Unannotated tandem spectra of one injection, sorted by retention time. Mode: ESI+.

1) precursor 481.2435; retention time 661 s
<pre>
> 141.1287, 9
> 141.1642, 7
> 149.0222, 8
> 195.1122, 8
> 201.1277, 7
> 203.1078, 7
> 226.9866, 6
> 228.2293, 6
> 230.9910, 6
> 242.2876, 6
> 275.1551, 6
> 284.3297, 7
> 289.1815, 10
> 308.2092, 6
> 313.1048, 7
> 315.1551, 7
> 421.4643, 8
> 424.2834, 8
> 433.3486, 9
> 436.9588, 7
> 439.2994, 7
> 441.2949, 100
> 442.3038, 28
> 444.3274, 6
> 464.4460, 6
> 479.2457, 13
> 479.3459, 24
> 479.3980, 11
</pre>

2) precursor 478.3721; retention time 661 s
<pre>
> 127.1456, 18
> 149.0247, 22
> 209.0430, 25
> 243.1121, 22
> 288.1943, 19
> 289.1003, 26
> 291.1676, 21
> 294.2893, 20
> 309.1985, 18
> 335.1790, 20
> 344.0487, 17
> 347.1854, 17
> 371.1494, 17
> 395.1415, 18
> 407.9757, 20
> 433.3449, 39
> 434.3010, 16
> 434.3341, 35
> 441.2961, 100
> 442.3105, 19
> 461.2783, 19
> 475.2528, 18
> 475.3498, 15
> 476.1088, 17
> 476.2864, 16
> 476.3519, 26
> 476.5090, 23
> 478.3769, 16
</pre>

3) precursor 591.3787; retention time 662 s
<pre>
> 151.0725, 13
> 166.0982, 6
> 173.0757, 7
> 223.0650, 7
> 297.0765, 6
> 375.2281, 5
> 391.2245, 100
> 392.2283, 36
> 393.2304, 12
> 394.2297, 6
> 409.2407, 5
> 417.2774, 14
> 421.2279, 5
> 432.2965, 26
> 433.3056, 13
> 447.2919, 7
> 448.2946, 45
> 448.3624, 7
> 449.3026, 21
> 455.3133, 16
> 476.2893, 18
> 477.2976, 10
> 525.2880, 21
> 533.3583, 12
> 534.3609, 6
> 588.4130, 5
> 589.3239, 6
> 589.5645, 6
</pre>

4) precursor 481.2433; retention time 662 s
<pre>
> 142.1685, 5
> 149.0273, 7
> 175.1483, 5
> 189.0185, 6
> 240.2697, 6
> 243.1341, 8
> 246.1216, 6
> 275.1587, 6
> 275.1818, 6
> 286.3029, 5
> 291.8916, 6
> 295.1778, 6
> 312.0900, 5
> 337.2992, 6
> 342.0480, 5
> 345.2348, 6
> 354.1420, 6
> 374.1573, 5
> 415.1733, 5
> 441.2969, 100
> 442.2986, 33
> 463.2595, 5
> 464.3350, 5
> 478.3272, 8
> 479.2423, 16
> 479.2861, 11
> 479.3484, 30
> 479.3914, 9
</pre>

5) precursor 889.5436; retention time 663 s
<pre>
> 145.9632, 5
> 158.9642, 5
> 175.0351, 5
> 226.9540, 18
> 243.0813, 5
> 300.1588, 5
> 362.9241, 8
> 391.2518, 5
> 430.9119, 6
> 436.3689, 5
> 455.3138, 100
> 456.3147, 16
> 457.3156, 11
> 457.3897, 4
> 503.2407, 5
> 531.2329, 10
> 553.1544, 5
> 559.2283, 5
> 565.2466, 6
> 591.2614, 18
> 592.2565, 5
> 594.2671, 6
> 609.2683, 8
> 610.2756, 8
> 611.2835, 5
> 689.9510, 6
> 886.5408, 6
> 887.5633, 13
</pre>

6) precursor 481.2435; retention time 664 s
<pre>
> 157.1155, 8
> 158.9589, 8
> 165.0928, 10
> 178.1229, 8
> 184.8912, 9
> 226.9535, 10
> 230.9305, 8
> 234.1557, 9
> 247.1649, 12
> 249.0673, 8
> 268.0948, 10
> 270.0335, 8
> 278.1134, 9
> 289.1915, 11
> 290.1863, 11
> 312.0741, 7
> 334.2142, 10
> 410.2534, 8
> 433.3353, 8
> 438.2364, 9
> 441.2973, 89
> 442.2293, 10
> 442.3004, 28
> 445.8751, 9
> 478.2208, 8
> 478.2885, 9
> 479.2577, 15
> 479.3494, 100
</pre>

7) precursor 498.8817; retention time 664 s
<pre>
> 80.8683, 7
> 129.9881, 14
> 148.1151, 8
> 158.9632, 15
> 159.0016, 7
> 184.8885, 7
> 209.0515, 8
> 219.0679, 7
> 226.9497, 98
> 227.9517, 19
> 228.9525, 8
> 294.9357, 17
> 316.9328, 7
> 320.8671, 12
> 353.2097, 7
> 362.9254, 25
> 417.7470, 8
> 420.3945, 7
> 455.3086, 100
> 456.3117, 64
> 457.3337, 8
> 458.1212, 9
> 459.3655, 7
> 460.4195, 7
> 463.2488, 8
> 496.3228, 21
> 496.8298, 11
> 497.2766, 10
</pre>

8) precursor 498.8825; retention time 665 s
<pre>
> 158.9642, 37
> 159.9663, 7
> 221.9692, 7
> 226.9519, 78
> 257.0589, 7
> 294.9409, 8
> 297.1836, 6
> 301.1309, 7
> 312.3303, 6
> 362.9243, 15
> 363.9888, 8
> 368.2261, 10
> 388.8558, 7
> 423.2669, 7
> 452.3895, 7
> 455.1421, 8
> 455.3124, 100
> 456.1425, 7
> 456.3143, 41
> 457.1267, 10
> 457.3193, 8
> 463.2582, 8
> 479.3567, 7
> 495.5174, 7
> 495.5642, 10
> 496.3105, 8
> 496.3504, 7
> 497.2284, 7
</pre>

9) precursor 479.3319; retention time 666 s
<pre>
> 127.1521, 13
> 179.1121, 11
> 227.1302, 11
> 256.3162, 15
> 260.1338, 17
> 265.9649, 14
> 270.3210, 15
> 276.0729, 13
> 301.8149, 12
> 341.1130, 13
> 344.2216, 11
> 364.2850, 15
> 365.2122, 13
> 366.9062, 13
> 393.2092, 19
> 400.2396, 13
> 409.3547, 16
> 412.2584, 13
> 413.2609, 13
> 435.3671, 12
> 437.3367, 13
> 439.1500, 16
> 441.1105, 12
> 441.2972, 100
> 442.1726, 15
> 442.2925, 21
> 476.3354, 12
> 477.3247, 15
</pre>

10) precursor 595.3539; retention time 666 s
<pre>
> 106.0643, 6
> 150.1290, 6
> 165.1293, 6
> 214.1172, 7
> 226.9534, 23
> 256.2824, 6
> 265.9728, 7
> 294.9361, 8
> 362.9274, 28
> 374.2222, 17
> 374.2545, 7
> 375.2233, 7
> 376.2278, 7
> 388.8519, 12
> 458.7791, 6
> 466.2116, 6
> 496.2618, 7
> 524.2957, 10
> 525.2915, 13
> 538.3077, 100
> 539.3064, 61
> 548.2887, 10
> 553.4457, 10
> 554.4464, 11
> 564.3464, 7
> 592.4003, 9
> 592.9216, 7
> 593.3735, 14
</pre>

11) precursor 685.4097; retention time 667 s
<pre>
> 137.0975, 8
> 165.0091, 8
> 197.9776, 8
> 226.9522, 12
> 232.9769, 7
> 252.1204, 8
> 259.1220, 8
> 263.1959, 7
> 307.7494, 10
> 329.2255, 7
> 339.2762, 7
> 379.1628, 8
> 379.9303, 8
> 381.9303, 8
> 392.3476, 9
> 448.8860, 7
> 460.8740, 9
> 493.5686, 7
> 557.2827, 7
> 572.3896, 7
> 603.4614, 6
> 625.5624, 10
> 652.4650, 7
> 655.8441, 7
> 683.4353, 100
> 683.5105, 9
> 683.5507, 11
> 683.6291, 11
</pre>

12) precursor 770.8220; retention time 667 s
<pre>
> 158.9610, 14
> 183.1376, 15
> 225.9574, 15
> 226.9530, 100
> 227.9567, 17
> 228.9552, 22
> 265.9565, 20
> 313.2820, 15
> 340.1526, 17
> 362.9275, 52
> 373.2236, 16
> 416.2534, 17
> 430.9256, 15
> 439.5303, 16
> 472.9118, 15
> 498.9025, 54
> 549.8522, 15
> 566.8850, 16
> 566.9282, 15
> 567.8810, 23
> 617.9716, 16
> 634.8741, 33
> 702.8582, 27
> 724.6582, 15
> 725.8264, 16
> 748.5096, 20
> 752.7453, 15
> 768.5046, 23
</pre>

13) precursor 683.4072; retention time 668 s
<pre>
> 136.0168, 46
> 158.9626, 48
> 198.9537, 52
> 226.9501, 89
> 268.9576, 54
> 271.0788, 46
> 271.1417, 45
> 289.1191, 51
> 295.0974, 52
> 317.1334, 47
> 319.2238, 46
> 358.2220, 45
> 373.1671, 54
> 383.2585, 45
> 402.9263, 56
> 415.1594, 80
> 484.2958, 55
> 496.2597, 60
> 532.1342, 52
> 608.4444, 51
> 613.3411, 87
> 614.3581, 89
> 634.3988, 48
> 650.9177, 52
> 679.6107, 100
> 680.5046, 46
> 680.6018, 100
> 680.7352, 56
</pre>

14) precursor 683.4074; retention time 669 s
<pre>
> 108.0801, 47
> 150.1277, 72
> 162.0223, 46
> 226.9513, 100
> 247.2068, 53
> 251.1264, 46
> 261.0925, 48
> 282.3349, 59
> 283.1512, 47
> 289.1320, 50
> 295.2061, 48
> 379.9346, 52
> 385.1884, 47
> 388.2991, 52
> 479.8738, 52
> 534.0718, 51
> 582.3826, 50
> 595.0552, 50
> 595.3658, 51
> 613.3442, 55
> 614.3630, 76
> 660.3620, 47
> 663.4506, 53
> 664.6742, 47
> 679.4634, 58
> 681.3879, 55
> 681.4527, 59
> 681.5423, 59
</pre>

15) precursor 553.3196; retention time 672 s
<pre>
> 122.0992, 10
> 186.0872, 6
> 215.0851, 6
> 226.9527, 6
> 228.2304, 6
> 237.0767, 6
> 265.9559, 7
> 284.0358, 6
> 309.9946, 5
> 310.3521, 5
> 352.9012, 6
> 389.1072, 7
> 419.2210, 5
> 441.2165, 6
> 442.2312, 5
> 477.3099, 5
> 482.2976, 5
> 488.2701, 6
> 497.2794, 100
> 498.2818, 36
> 499.2956, 8
> 508.5783, 6
> 550.6261, 33
> 551.2501, 5
> 551.3559, 55
> 551.4601, 8
> 551.4963, 6
> 551.6348, 7
</pre>

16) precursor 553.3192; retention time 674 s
<pre>
> 111.1190, 7
> 122.0928, 7
> 136.1161, 6
> 156.0778, 7
> 158.9670, 6
> 176.0398, 7
> 254.2841, 14
> 261.1469, 9
> 281.9034, 6
> 281.9602, 7
> 282.3194, 7
> 297.3360, 7
> 299.3499, 7
> 352.8983, 7
> 363.1976, 6
> 416.9681, 7
> 441.2196, 15
> 480.9896, 7
> 492.5472, 8
> 497.2795, 100
> 498.2794, 32
> 506.5291, 7
> 508.5429, 17
> 519.8437, 9
> 550.6271, 27
> 550.8182, 6
> 551.3569, 61
> 551.6358, 22
</pre>

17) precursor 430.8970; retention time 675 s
<pre>
> 158.9658, 6
> 226.9530, 100
> 227.9550, 5
> 428.3722, 5
> 429.1690, 4
> 429.3185, 11
</pre>

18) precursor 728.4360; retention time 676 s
<pre>
> 122.0971, 63
> 140.0674, 33
> 158.9661, 41
> 165.0192, 35
> 195.1015, 34
> 216.9211, 41
> 226.9545, 55
> 320.8599, 52
> 322.2550, 35
> 347.2186, 55
> 357.1857, 35
> 360.2494, 32
> 363.2732, 32
> 455.3033, 57
> 508.9362, 39
> 526.2777, 31
> 527.4012, 32
> 561.8605, 37
> 592.8225, 32
> 594.9277, 35
> 642.3441, 36
> 657.3677, 64
> 664.4471, 32
> 685.4387, 59
> 686.4373, 100
> 686.5173, 35
> 688.4267, 89
> 726.4594, 32
</pre>

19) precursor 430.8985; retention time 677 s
<pre>
> 158.9640, 17
> 226.9530, 100
> 227.9546, 7
> 415.2609, 7
> 429.3169, 22
</pre>

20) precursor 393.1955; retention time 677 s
<pre>
> 102.0920, 40
> 134.0983, 45
> 148.1133, 81
> 149.0263, 70
> 158.9634, 42
> 226.9496, 82
> 238.2358, 45
> 251.1639, 40
> 265.1718, 42
> 284.1562, 67
> 309.1121, 65
> 322.2445, 78
> 323.2622, 74
> 324.2729, 50
> 328.1973, 48
> 332.0873, 41
> 337.1464, 45
> 337.2706, 47
> 349.1881, 39
> 350.9896, 59
> 379.7363, 45
> 380.1668, 55
> 391.1949, 100
</pre>

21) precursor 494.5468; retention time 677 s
<pre>
> 103.9175, 12
> 158.9673, 24
> 200.2179, 15
> 220.9368, 13
> 226.9524, 100
> 242.2901, 12
> 268.3044, 12
> 287.9082, 13
> 288.9591, 22
> 300.9666, 12
> 308.2067, 15
> 344.2491, 12
> 355.1995, 12
> 407.1897, 14
> 445.3770, 12
> 451.2624, 14
> 453.3174, 12
> 455.3184, 55
> 456.1362, 15
> 456.3172, 31
> 456.3997, 13
> 474.5529, 13
> 491.2938, 13
> 491.3394, 20
> 491.5560, 14
> 491.8213, 12
> 492.1284, 16
> 492.1770, 14
</pre>

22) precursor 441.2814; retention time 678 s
<pre>
> 304.9821, 5
> 438.2398, 7
> 438.5055, 100
> 439.2496, 7
> 439.5097, 73
</pre>

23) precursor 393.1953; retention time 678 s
<pre>
> 128.9475, 39
> 158.9656, 40
> 173.0855, 56
> 214.1322, 57
> 226.9523, 100
> 257.0098, 46
> 267.0909, 67
> 271.1186, 52
> 309.1898, 40
> 322.2482, 46
> 323.2569, 48
> 325.0536, 37
> 337.2861, 54
> 354.3834, 51
> 364.7892, 46
> 391.1989, 60
> 391.2556, 34
</pre>

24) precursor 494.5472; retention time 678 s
<pre>
> 122.1000, 24
> 158.9681, 35
> 219.9330, 23
> 226.2571, 32
> 226.9511, 100
> 241.2711, 23
> 243.1104, 22
> 287.1431, 22
> 289.1798, 22
> 292.9682, 25
> 294.9473, 22
> 329.1974, 24
> 336.8076, 22
> 338.1418, 33
> 349.1626, 22
> 362.9221, 40
> 395.1686, 24
> 417.4569, 31
> 430.9224, 40
> 432.1955, 23
> 441.3185, 24
> 455.3148, 69
> 456.3230, 49
> 461.2553, 30
> 491.1371, 27
> 491.2509, 25
> 491.2974, 24
> 492.3063, 57
</pre>

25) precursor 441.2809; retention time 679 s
<pre>
> 122.0977, 4
> 158.9623, 5
> 197.9751, 4
> 213.1259, 4
> 261.1409, 4
> 264.9294, 5
> 274.0717, 5
> 275.0278, 6
> 285.0933, 4
> 286.3040, 6
> 304.9782, 6
> 329.2080, 4
> 371.1677, 5
> 372.9897, 5
> 376.2593, 5
> 382.7713, 4
> 397.3060, 4
> 399.1921, 4
> 399.2570, 4
> 400.2662, 4
> 408.2874, 5
> 438.2360, 17
> 438.5052, 99
> 439.5079, 100
</pre>

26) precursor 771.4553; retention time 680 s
<pre>
> 158.1156, 12
> 158.9646, 36
> 171.0756, 12
> 201.1654, 15
> 209.0470, 12
> 226.9515, 100
> 294.9446, 14
> 323.1959, 15
> 339.1521, 12
> 362.9332, 35
> 430.9140, 66
> 431.9264, 19
> 432.9277, 16
> 488.8685, 14
> 498.9026, 55
> 501.9237, 15
> 524.8423, 14
> 566.8873, 34
> 567.9022, 16
> 568.8924, 13
> 608.8738, 13
> 634.8774, 23
> 702.8669, 21
> 704.6154, 17
> 739.4638, 13
> 767.5481, 12
> 768.1315, 15
> 769.1235, 13
</pre>

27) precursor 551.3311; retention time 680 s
<pre>
> 158.9632, 45
> 161.0892, 40
> 173.0802, 51
> 186.0819, 44
> 226.9638, 50
> 243.9380, 43
> 254.2853, 68
> 255.2328, 38
> 256.2642, 45
> 265.9732, 39
> 271.0988, 53
> 279.9763, 40
> 291.1182, 47
> 298.3517, 42
> 310.3207, 48
> 321.2565, 38
> 332.9043, 40
> 413.2596, 42
> 441.3015, 45
> 464.5213, 39
> 479.5298, 39
> 481.2557, 100
> 481.2861, 48
> 508.5507, 64
> 515.1600, 43
> 547.4436, 43
> 548.3984, 45
> 548.5958, 81
</pre>

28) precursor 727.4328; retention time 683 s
<pre>
> 90.9805, 12
> 150.1344, 15
> 216.9280, 13
> 228.9605, 12
> 235.1771, 13
> 285.1122, 12
> 301.0902, 13
> 310.0881, 13
> 333.0952, 12
> 347.2191, 12
> 349.2054, 12
> 379.2974, 12
> 391.2202, 14
> 420.8929, 21
> 443.0275, 12
> 477.4342, 16
> 569.3171, 12
> 592.8040, 13
> 612.3637, 12
> 664.4358, 14
> 685.4347, 100
> 686.4452, 40
> 687.6741, 12
> 690.9599, 13
> 701.3070, 14
> 723.5125, 13
> 725.4803, 14
> 725.5809, 24
</pre>

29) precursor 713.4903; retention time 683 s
<pre>
> 136.1135, 33
> 150.1296, 32
> 158.9717, 30
> 178.9923, 33
> 197.1185, 38
> 226.9497, 94
> 236.1515, 38
> 270.9796, 30
> 271.0844, 30
> 283.2705, 30
> 295.1640, 28
> 303.2345, 33
> 320.8629, 28
> 321.1945, 28
> 322.1116, 33
> 343.1527, 29
> 362.9368, 36
> 371.1689, 30
> 439.1996, 42
> 447.8947, 28
> 587.5005, 29
> 647.5780, 38
> 648.5353, 33
> 696.5833, 30
> 699.5798, 29
> 711.3648, 40
> 711.4372, 100
> 711.5518, 47
</pre>

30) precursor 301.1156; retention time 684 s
<pre>
> 165.0142, 100
> 184.8872, 38
> 192.2186, 43
> 233.0459, 50
> 243.1431, 40
> 299.1134, 40
> 299.1501, 37
> 299.2216, 54
</pre>

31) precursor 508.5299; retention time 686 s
<pre>
> 126.0732, 57
> 135.0014, 72
> 138.0493, 51
> 156.1743, 43
> 170.1963, 48
> 225.8879, 43
> 256.2955, 45
> 257.2706, 70
> 268.3069, 46
> 284.2919, 72
> 381.1906, 75
> 381.3888, 57
> 391.4050, 51
> 425.1775, 48
> 437.2377, 77
> 439.3496, 50
> 441.2986, 87
> 443.2996, 45
> 469.3241, 90
> 470.3421, 77
> 471.1071, 45
> 471.4446, 46
> 505.1852, 65
> 505.3026, 100
> 505.3387, 50
> 505.5500, 53
> 506.5281, 62
> 506.8725, 51
</pre>

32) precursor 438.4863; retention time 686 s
<pre>
> 129.9837, 62
> 188.9883, 75
> 214.2534, 58
> 251.0434, 65
> 254.8757, 69
> 267.2422, 55
> 286.3127, 85
> 301.1764, 54
> 315.1750, 92
> 317.1492, 60
> 354.0369, 65
> 369.2163, 71
> 371.1566, 40
> 372.1661, 69
> 377.2733, 54
> 393.1074, 63
> 396.3608, 80
> 418.1704, 66
> 435.3259, 100
> 435.3758, 58
</pre>

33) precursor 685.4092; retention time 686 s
<pre>
> 75.0232, 6
> 139.0329, 6
> 149.0611, 6
> 174.1227, 5
> 219.0976, 5
> 226.9497, 5
> 243.9412, 5
> 281.2782, 7
> 282.2786, 13
> 311.9161, 5
> 454.3180, 6
> 464.8965, 5
> 474.9245, 5
> 592.8657, 5
> 598.4064, 6
> 602.2773, 5
> 606.9986, 5
> 614.3518, 5
> 615.3213, 6
> 621.4368, 7
> 664.6169, 5
> 671.5888, 5
> 675.9012, 5
> 681.6138, 5
> 682.6298, 10
> 683.4359, 100
> 683.6248, 12
> 683.7556, 5
</pre>

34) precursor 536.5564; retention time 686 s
<pre>
> 122.0949, 19
> 129.9882, 21
> 142.0616, 21
> 158.9716, 28
> 226.9477, 30
> 249.1384, 22
> 256.2659, 24
> 265.9610, 20
> 284.2999, 50
> 285.2963, 42
> 303.2413, 22
> 317.8086, 20
> 325.8109, 19
> 337.3647, 26
> 363.7997, 21
> 393.3126, 21
> 403.3153, 20
> 407.2127, 19
> 452.1280, 21
> 457.3681, 19
> 469.3253, 26
> 470.3247, 35
> 494.5288, 100
> 495.5245, 19
> 505.8159, 19
> 508.5375, 19
> 521.5721, 20
> 534.3688, 26
</pre>

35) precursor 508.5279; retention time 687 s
<pre>
> 100.0534, 38
> 105.0725, 34
> 116.1023, 38
> 150.1345, 47
> 202.0489, 35
> 226.9554, 41
> 242.2847, 35
> 256.2649, 100
> 256.3066, 47
> 257.2989, 35
> 284.2946, 89
> 285.2995, 44
> 286.0032, 35
> 371.1598, 60
> 381.1860, 35
> 425.1723, 38
> 437.2387, 56
> 441.3063, 59
> 443.8991, 39
> 468.3222, 35
> 469.3234, 49
> 471.1080, 37
> 475.7923, 38
> 504.8366, 43
> 505.3909, 50
> 505.4404, 41
> 505.5315, 75
> 506.3981, 47
</pre>

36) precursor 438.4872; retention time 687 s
<pre>
> 129.9974, 67
> 149.0304, 68
> 151.1235, 46
> 187.1003, 65
> 203.7806, 43
> 217.0966, 55
> 218.9210, 54
> 240.2789, 46
> 268.0464, 44
> 282.3105, 48
> 284.2998, 44
> 286.3163, 55
> 305.9884, 51
> 315.1505, 100
> 325.3264, 55
> 351.1491, 43
> 371.1599, 51
> 371.2226, 54
> 381.8748, 44
> 385.9957, 44
> 399.2063, 68
> 436.2067, 71
</pre>

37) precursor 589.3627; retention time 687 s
<pre>
> 151.0745, 8
> 152.0838, 7
> 167.1025, 8
> 199.0564, 6
> 226.9486, 18
> 236.2341, 5
> 311.9409, 6
> 317.0785, 5
> 318.9981, 5
> 389.1411, 5
> 389.2072, 100
> 389.4591, 5
> 390.2139, 32
> 391.2114, 10
> 407.2156, 8
> 446.3002, 6
> 447.2467, 5
> 474.2724, 20
> 475.2763, 22
> 476.2726, 9
> 485.2876, 5
> 525.2856, 10
> 531.3460, 6
> 533.3160, 6
> 586.4528, 10
> 586.4982, 7
> 587.4448, 14
> 587.5417, 12
</pre>

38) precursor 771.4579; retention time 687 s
<pre>
> 108.0797, 12
> 133.1033, 10
> 158.9624, 38
> 177.1579, 9
> 209.1525, 10
> 226.9528, 100
> 279.1866, 11
> 351.2199, 10
> 355.0187, 9
> 362.9193, 26
> 398.1694, 12
> 430.9138, 30
> 469.9351, 9
> 498.9023, 42
> 528.9186, 11
> 566.8835, 33
> 603.3719, 11
> 631.6119, 9
> 634.8730, 16
> 702.8516, 12
> 703.4744, 15
> 704.6110, 47
> 705.6169, 28
> 706.6195, 11
> 767.4856, 10
> 768.5179, 9
> 769.5958, 15
> 769.7117, 19
</pre>

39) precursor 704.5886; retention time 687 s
<pre>
> 129.9859, 13
> 136.1135, 14
> 158.9668, 40
> 218.1239, 15
> 226.9508, 40
> 229.0810, 15
> 259.1277, 14
> 285.1593, 13
> 289.1716, 13
> 301.1723, 13
> 362.9258, 52
> 385.2612, 17
> 430.9148, 100
> 431.9169, 20
> 439.2164, 13
> 495.2644, 17
> 498.8987, 32
> 504.9574, 17
> 513.2628, 13
> 551.3423, 21
> 634.8876, 20
> 640.8161, 14
> 649.4783, 14
> 657.5250, 15
> 663.4414, 13
> 701.3954, 27
> 702.5248, 23
> 702.8413, 14
</pre>

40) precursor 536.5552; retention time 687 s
<pre>
> 122.0981, 26
> 155.0351, 28
> 203.8260, 29
> 213.1104, 27
> 226.9533, 33
> 240.2604, 30
> 251.1539, 33
> 256.2606, 52
> 265.9600, 100
> 270.3142, 33
> 281.0515, 28
> 282.3038, 25
> 284.3005, 64
> 291.7692, 25
> 333.9492, 32
> 362.9124, 31
> 400.7184, 27
> 436.4893, 33
> 461.8643, 25
> 471.8597, 26
> 482.5520, 29
> 508.5899, 27
> 533.2366, 27
> 533.3068, 26
> 533.3606, 32
> 534.3625, 47
> 534.4539, 31
> 534.5762, 37
</pre>

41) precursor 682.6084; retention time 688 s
<pre>
> 122.0994, 43
> 133.0849, 38
> 150.1263, 67
> 177.0891, 41
> 226.9548, 100
> 228.9666, 42
> 247.2122, 47
> 259.0540, 37
> 264.2679, 36
> 270.2792, 60
> 282.2842, 70
> 297.2804, 41
> 300.2890, 59
> 329.2355, 37
> 331.1734, 37
> 344.8651, 41
> 447.3307, 37
> 501.2710, 38
> 522.5933, 38
> 553.3977, 37
> 574.3797, 38
> 607.4156, 40
> 613.3355, 82
> 617.3914, 42
> 646.5983, 37
> 647.6071, 51
> 679.6040, 38
> 680.4365, 41
</pre>

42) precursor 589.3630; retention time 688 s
<pre>
> 122.1001, 4
> 151.0738, 9
> 152.0746, 7
> 167.1016, 6
> 173.0768, 6
> 211.0644, 4
> 292.2719, 4
> 389.2065, 100
> 390.2092, 17
> 390.7121, 4
> 407.2168, 5
> 430.2260, 5
> 474.2698, 22
> 475.2805, 11
> 476.2808, 5
> 525.2990, 9
> 531.3488, 5
> 587.5499, 7
</pre>

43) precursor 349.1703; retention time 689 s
<pre>
> 216.9175, 34
> 240.1089, 52
> 283.1431, 32
> 311.1308, 32
> 347.0518, 33
> 347.1280, 58
> 347.2038, 100
> 347.2640, 35
</pre>

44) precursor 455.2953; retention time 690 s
<pre>
> 169.0825, 12
> 173.0746, 9
> 182.9652, 10
> 184.8865, 12
> 187.0354, 15
> 229.2201, 11
> 242.2884, 9
> 269.7109, 13
> 270.2798, 10
> 316.9340, 12
> 413.2697, 12
> 436.3615, 9
> 452.2411, 12
> 452.4099, 12
> 452.5198, 100
> 453.2380, 7
> 453.2962, 18
> 453.4715, 13
> 453.5235, 52
> 453.7808, 10
</pre>

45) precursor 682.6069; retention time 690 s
<pre>
> 158.9656, 49
> 165.1676, 32
> 213.1313, 31
> 226.9548, 34
> 253.2776, 29
> 264.2686, 48
> 265.2623, 30
> 265.9650, 29
> 270.9705, 37
> 282.2812, 100
> 283.2781, 78
> 289.3550, 31
> 291.1584, 31
> 300.2943, 32
> 347.1940, 29
> 401.3888, 29
> 425.3880, 46
> 430.9295, 29
> 495.3161, 31
> 520.5743, 31
> 613.3313, 46
> 613.4144, 31
> 646.6091, 38
> 664.6190, 42
> 665.6310, 41
> 678.6171, 35
> 679.4680, 51
> 680.2657, 38
</pre>

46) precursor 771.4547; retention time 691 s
<pre>
> 107.0749, 9
> 108.0841, 13
> 109.0980, 9
> 158.9657, 19
> 226.9508, 95
> 265.9650, 12
> 270.9738, 9
> 279.1574, 9
> 328.7527, 10
> 357.1634, 10
> 362.9301, 13
> 363.2583, 10
> 430.9134, 40
> 441.3071, 10
> 498.9023, 30
> 566.8862, 18
> 601.2979, 10
> 634.8718, 21
> 645.5356, 11
> 702.4632, 12
> 702.8529, 15
> 704.6128, 100
> 705.6139, 46
> 706.6179, 19
> 727.5157, 14
> 733.4435, 9
> 769.4673, 15
> 769.6357, 15
</pre>

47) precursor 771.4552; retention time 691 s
<pre>
> 108.0812, 10
> 158.9640, 15
> 226.9523, 81
> 233.1140, 8
> 327.2615, 10
> 362.9216, 10
> 367.0880, 9
> 377.2250, 10
> 401.9280, 10
> 403.2335, 9
> 430.3648, 9
> 430.9155, 35
> 435.2950, 11
> 469.9216, 13
> 498.9069, 41
> 498.9628, 10
> 504.9597, 9
> 507.2874, 9
> 521.2703, 10
> 539.4334, 10
> 566.8873, 23
> 634.8760, 24
> 704.6174, 100
> 705.6232, 42
> 706.6291, 20
> 707.8170, 13
> 726.6190, 13
> 767.6019, 10
</pre>

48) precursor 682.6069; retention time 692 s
<pre>
> 107.9747, 33
> 147.0935, 32
> 174.0737, 33
> 207.1011, 34
> 243.9394, 43
> 252.2702, 36
> 254.2833, 28
> 262.2515, 39
> 265.1432, 33
> 265.2474, 28
> 266.2622, 33
> 282.2826, 100
> 283.2889, 30
> 305.1655, 28
> 308.2633, 29
> 318.3093, 28
> 345.2622, 33
> 424.3800, 30
> 431.9100, 29
> 515.9056, 32
> 552.4973, 34
> 607.3890, 29
> 646.6134, 40
> 664.6184, 63
> 665.6316, 37
> 667.5043, 29
> 679.4208, 42
> 679.4758, 33
</pre>

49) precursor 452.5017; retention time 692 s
<pre>
> 148.9356, 80
> 149.0206, 70
> 158.9574, 73
> 168.0340, 66
> 171.0080, 93
> 214.2545, 75
> 275.1665, 98
> 300.3325, 100
> 313.8146, 63
> 353.3615, 93
> 365.1197, 64
> 372.9630, 64
> 383.2348, 82
> 385.1814, 70
> 386.1695, 68
> 393.2118, 66
> 394.2069, 89
> 409.3456, 71
> 412.2774, 70
> 449.3338, 68
> 450.3235, 66
> 450.8493, 66
</pre>

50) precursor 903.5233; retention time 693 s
<pre>
> 158.9640, 13
> 226.9531, 100
> 430.9125, 26
> 469.3225, 15
> 492.2404, 12
> 494.2667, 16
> 498.9068, 16
> 503.2438, 15
> 504.2519, 37
> 507.2368, 13
> 520.2413, 14
> 537.2471, 34
> 538.2534, 94
> 539.2587, 17
> 547.2254, 13
> 564.2707, 14
> 565.2432, 41
> 566.2480, 17
> 566.8950, 24
> 581.2755, 31
> 624.2574, 13
> 625.2660, 57
> 626.2672, 47
> 627.2676, 16
> 634.8742, 23
> 703.8541, 16
> 770.8636, 33
> 901.5647, 17
</pre>

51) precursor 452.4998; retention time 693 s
<pre>
> 173.0830, 53
> 191.1758, 57
> 207.2101, 61
> 209.0386, 55
> 228.2605, 43
> 254.8613, 58
> 256.2991, 48
> 262.8643, 60
> 300.9710, 47
> 365.2379, 60
> 383.2975, 45
> 385.2024, 57
> 385.2633, 48
> 393.2084, 64
> 413.2686, 52
> 420.2465, 45
> 448.2257, 51
> 449.2752, 53
> 449.3765, 49
> 450.2391, 45
> 450.3724, 100
</pre>

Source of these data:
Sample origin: Cyanobacteria
Acquired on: maXis
Preparation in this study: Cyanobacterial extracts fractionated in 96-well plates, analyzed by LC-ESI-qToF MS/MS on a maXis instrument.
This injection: method: LC-ESI-qToF MS/MS, maXis
Dataset: Cyanobacteria
